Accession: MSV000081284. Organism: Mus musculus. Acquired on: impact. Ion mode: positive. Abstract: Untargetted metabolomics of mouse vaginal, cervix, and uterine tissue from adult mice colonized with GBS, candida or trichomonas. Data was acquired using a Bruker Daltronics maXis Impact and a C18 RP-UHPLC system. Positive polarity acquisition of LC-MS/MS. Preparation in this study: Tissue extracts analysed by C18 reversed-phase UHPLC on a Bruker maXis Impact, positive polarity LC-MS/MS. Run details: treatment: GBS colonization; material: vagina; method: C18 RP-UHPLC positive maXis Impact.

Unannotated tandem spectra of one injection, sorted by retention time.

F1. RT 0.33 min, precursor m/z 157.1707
* 74.932;76
* 97.007;210
* 106.991;121
* 115.969;123
* 118.921;95
* 125.004;127
* 133.980;646
* 134.943;98
* 136.932;194
* 142.985;1000

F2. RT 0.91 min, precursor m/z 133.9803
* 79.056;140
* 91.043;246
* 95.051;115
* 106.066;375
* 116.931;272
* 118.053;1000
* 124.974;114
* 131.061;289
* 132.068;332
* 133.979;437

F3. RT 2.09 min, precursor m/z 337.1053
* 276.910;307
* 290.899;231
* 294.919;1000
* 295.917;181
* 296.920;135
* 299.903;157
* 308.909;302
* 312.928;801
* 313.933;124
* 337.106;315

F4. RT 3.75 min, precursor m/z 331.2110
* 149.060;62
* 193.946;59
* 255.113;36
* 260.926;49
* 269.920;46
* 272.889;37
* 290.899;69
* 299.907;79
* 329.193;115
* 331.211;1000

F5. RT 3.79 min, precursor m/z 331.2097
* 149.061;75
* 202.105;49
* 241.104;50
* 290.899;189
* 299.903;100
* 329.192;159
* 331.208;1000

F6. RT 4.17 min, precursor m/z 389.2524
* 290.897;25
* 308.910;28
* 318.909;49
* 320.888;24
* 336.917;108
* 346.900;25
* 359.867;24
* 364.912;71
* 370.879;34
* 389.252;1000

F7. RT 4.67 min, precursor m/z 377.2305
* 130.105;46
* 135.067;115
* 202.107;54
* 290.905;74
* 308.908;113
* 310.910;50
* 331.217;50
* 354.895;59
* 359.877;66
* 375.206;1000

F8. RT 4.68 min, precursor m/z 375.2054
* 121.047;35
* 135.066;57
* 308.909;61
* 326.920;51
* 329.892;33
* 354.888;128
* 355.885;54
* 372.892;72
* 373.190;101
* 375.204;1000

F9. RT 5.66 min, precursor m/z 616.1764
* 555.164;22
* 557.164;284
* 558.166;106
* 559.168;16
* 614.182;73
* 616.177;1000

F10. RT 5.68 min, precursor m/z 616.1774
* 498.151;14
* 555.169;22
* 557.164;327
* 558.167;126
* 559.169;20
* 614.183;74
* 616.177;1000

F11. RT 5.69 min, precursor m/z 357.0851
* 97.966;251
* 115.976;346
* 232.936;152
* 262.919;421
* 266.948;164
* 325.076;394
* 329.058;370
* 336.071;177
* 337.075;1000
* 346.076;341

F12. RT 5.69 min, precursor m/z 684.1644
* 521.141;446
* 522.146;180
* 579.144;72
* 594.170;407
* 595.173;201
* 612.178;121
* 638.156;80
* 656.169;1000
* 657.171;431
* 658.172;78
